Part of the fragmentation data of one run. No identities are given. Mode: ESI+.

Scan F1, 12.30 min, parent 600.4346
vs (above 50% of base peak): m/z 600.4326
w (below 5%): m/z 597.3280, 581.5407, 479.3357

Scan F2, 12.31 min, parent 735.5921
vs (above 50% of base peak): m/z 735.5923
w (below 5%): m/z 733.0063, 706.4992, 733.5754, 732.5142, 734.0016, 733.4968, 706.8276

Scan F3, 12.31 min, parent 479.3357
vs (above 50% of base peak): m/z 479.3347
m (5-20%): m/z 124.9399, 311.1440
w (below 5%): m/z 312.1476, 477.4884, 98.9877, 477.4364, 476.4294

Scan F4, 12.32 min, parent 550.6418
vs (above 50% of base peak): m/z 550.6430
m (5-20%): m/z 479.3371
w (below 5%): m/z 298.3509, 480.3362, 301.2194, 548.3558, 547.3838, 287.2064, 311.1310

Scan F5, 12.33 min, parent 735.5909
vs (above 50% of base peak): m/z 735.5912
w (below 5%): m/z 733.5190

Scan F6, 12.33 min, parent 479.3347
vs (above 50% of base peak): m/z 479.3352
m (5-20%): m/z 311.1414, 124.9399
w (below 5%): m/z 98.9865, 312.1440, 476.4302, 142.9505

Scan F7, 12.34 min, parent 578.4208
vs (above 50% of base peak): m/z 578.4189
s (20-50%): m/z 575.3932
m (5-20%): m/z 576.3918, 283.2660

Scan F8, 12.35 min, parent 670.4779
vs (above 50% of base peak): m/z 667.5579, 670.4781
s (20-50%): m/z 668.5653
m (5-20%): m/z 666.5517, 667.4854, 666.9722, 667.4260
w (below 5%): m/z 600.4343

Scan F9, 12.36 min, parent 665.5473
vs (above 50% of base peak): m/z 665.5474
w (below 5%): m/z 663.4482, 662.4724

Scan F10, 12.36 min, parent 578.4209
vs (above 50% of base peak): m/z 578.4209, 575.3870
s (20-50%): m/z 576.3923
w (below 5%): m/z 137.0652

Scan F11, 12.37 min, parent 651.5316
vs (above 50% of base peak): m/z 651.5315, 648.4631
s (20-50%): m/z 648.9640, 649.4653
w (below 5%): m/z 649.9788, 649.5175, 131.1115, 649.1938, 325.1688, 479.3379, 137.0600, 311.3040, 480.3452

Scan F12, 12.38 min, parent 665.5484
vs (above 50% of base peak): m/z 665.5482
w (below 5%): m/z 663.4485

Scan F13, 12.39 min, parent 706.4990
vs (above 50% of base peak): m/z 706.4980
m (5-20%): m/z 703.5128
w (below 5%): m/z 704.5128, 639.5407, 311.3036, 640.5481, 227.2100, 283.2668, 479.3337, 255.2421, 703.0167, 233.1775, 641.5250, 703.1434, 703.4481

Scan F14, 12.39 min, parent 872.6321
vs (above 50% of base peak): m/z 872.6304
w (below 5%): m/z 843.6082, 869.6905, 844.1157, 870.6836, 869.5922, 870.6317, 870.1064, 869.1414, 185.1361, 870.5611, 480.3474

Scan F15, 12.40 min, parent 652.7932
vs (above 50% of base peak): m/z 652.7910
m (5-20%): m/z 649.4714
w (below 5%): m/z 650.4398, 649.9699, 262.2625, 479.3347, 280.2782, 480.3400, 650.9407, 283.2754, 583.4853

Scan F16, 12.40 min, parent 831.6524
vs (above 50% of base peak): m/z 831.6515
m (5-20%): m/z 173.1567
w (below 5%): m/z 115.1160, 829.5757, 828.2354, 214.1572, 828.5667, 81.0341, 174.1601, 798.0538, 828.1033, 817.2644, 117.0898, 829.0706, 773.6055

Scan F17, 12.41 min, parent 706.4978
vs (above 50% of base peak): m/z 706.4971
m (5-20%): m/z 703.5109, 639.5482
w (below 5%): m/z 704.5123, 640.5490, 703.0083, 704.0032, 175.1348, 90.9789, 704.8220

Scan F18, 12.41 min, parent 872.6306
vs (above 50% of base peak): m/z 872.6302
w (below 5%): m/z 870.6828, 869.6834, 843.6246, 173.1573, 844.6044, 844.1107, 272.2033, 870.1163, 639.5446, 871.1296

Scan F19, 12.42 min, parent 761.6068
vs (above 50% of base peak): m/z 761.6052
w (below 5%): m/z 758.6345, 759.5892, 706.5026, 117.0579, 759.1840, 706.1616, 759.4901, 758.5523, 760.0541, 758.0269, 121.1036

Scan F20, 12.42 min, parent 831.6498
vs (above 50% of base peak): m/z 831.6516
m (5-20%): m/z 828.5828, 173.1575, 829.0787
w (below 5%): m/z 830.0872, 827.5844, 115.1143, 829.6327, 797.5496, 174.1671, 312.2294, 827.8928, 828.9054

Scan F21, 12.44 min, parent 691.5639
vs (above 50% of base peak): m/z 691.5631
w (below 5%): m/z 689.5242, 688.9852, 689.4500, 209.0820, 621.4515, 688.4948, 620.4364, 175.1367

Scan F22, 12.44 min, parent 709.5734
vs (above 50% of base peak): m/z 706.4963, 706.1625, 706.8311
s (20-50%): m/z 707.1669
m (5-20%): m/z 709.5745, 707.4968, 639.5463

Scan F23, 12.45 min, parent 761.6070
vs (above 50% of base peak): m/z 761.6073
m (5-20%): m/z 759.5366
w (below 5%): m/z 759.5939, 706.4893, 745.1931, 758.5267, 758.6195, 117.0575, 760.0396

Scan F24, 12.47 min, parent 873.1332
vs (above 50% of base peak): m/z 873.1329
w (below 5%): m/z 871.6287, 173.1571, 214.1594, 115.1109, 870.6042

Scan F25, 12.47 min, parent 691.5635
vs (above 50% of base peak): m/z 691.5631
w (below 5%): m/z 688.4821, 620.4377, 327.2422, 689.4873, 687.9880, 117.0956, 689.5552

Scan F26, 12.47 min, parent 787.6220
vs (above 50% of base peak): m/z 787.6249
w (below 5%): m/z 784.2168, 784.5430, 784.8788, 785.5715, 786.0679, 785.2250, 754.0313, 784.6313

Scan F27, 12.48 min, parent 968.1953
vs (above 50% of base peak): m/z 968.1931
w (below 5%): m/z 131.1079

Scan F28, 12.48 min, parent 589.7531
vs (above 50% of base peak): m/z 589.7502
s (20-50%): m/z 587.5183, 587.4244

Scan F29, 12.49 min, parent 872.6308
vs (above 50% of base peak): m/z 872.6317
w (below 5%): m/z 173.1589, 115.1135

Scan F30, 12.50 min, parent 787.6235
vs (above 50% of base peak): m/z 787.6232
w (below 5%): m/z 784.8855, 784.5419, 785.5655, 785.2193, 786.0667, 784.2260, 753.5189

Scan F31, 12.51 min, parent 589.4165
vs (above 50% of base peak): m/z 589.4177, 587.5159
s (20-50%): m/z 587.4232
m (5-20%): m/z 305.2515

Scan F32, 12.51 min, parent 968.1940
vs (above 50% of base peak): m/z 968.1956
w (below 5%): m/z 164.1229, 251.1805

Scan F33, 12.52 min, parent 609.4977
vs (above 50% of base peak): m/z 327.2343
s (20-50%): m/z 609.4964, 328.2368

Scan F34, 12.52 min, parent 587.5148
vs (above 50% of base peak): m/z 587.5140
m (5-20%): m/z 305.2496, 328.2359, 327.2370, 584.4776
w (below 5%): m/z 301.2130, 585.3112, 585.4724

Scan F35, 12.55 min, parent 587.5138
vs (above 50% of base peak): m/z 587.5121
m (5-20%): m/z 305.2508, 328.2445
w (below 5%): m/z 327.2361, 584.4802, 197.0872, 301.2155, 585.5037, 302.2250

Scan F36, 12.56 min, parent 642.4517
vs (above 50% of base peak): m/z 642.4516
m (5-20%): m/z 327.2341, 609.4978, 639.5411
w (below 5%): m/z 639.4199, 640.5520, 555.4493, 587.5264, 357.2849, 328.2385

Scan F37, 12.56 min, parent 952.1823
vs (above 50% of base peak): m/z 952.1824
m (5-20%): m/z 872.6239
w (below 5%): m/z 873.1333, 283.2656, 874.1306, 902.1548, 131.1074

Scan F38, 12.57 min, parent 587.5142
vs (above 50% of base peak): m/z 587.5131
m (5-20%): m/z 305.2518, 327.2312
w (below 5%): m/z 302.2241, 328.2413, 116.1211, 584.4838

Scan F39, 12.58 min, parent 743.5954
vs (above 50% of base peak): m/z 743.5950
m (5-20%): m/z 740.8535, 741.1870, 740.5219, 740.1836
w (below 5%): m/z 703.5359, 327.2393, 741.5440, 739.8425, 609.4974, 711.1631, 741.5989, 742.0197, 532.8646

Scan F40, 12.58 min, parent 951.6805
vs (above 50% of base peak): m/z 951.6815
m (5-20%): m/z 283.2690
w (below 5%): m/z 872.6608

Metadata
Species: Homo sapiens
Instrument: maXis
Study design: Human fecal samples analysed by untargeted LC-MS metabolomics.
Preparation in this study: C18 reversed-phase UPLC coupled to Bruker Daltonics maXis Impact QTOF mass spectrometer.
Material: feces
Method: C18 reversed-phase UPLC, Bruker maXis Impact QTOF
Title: ONR - Human- QTOF
Tags: human, fecal
Accession: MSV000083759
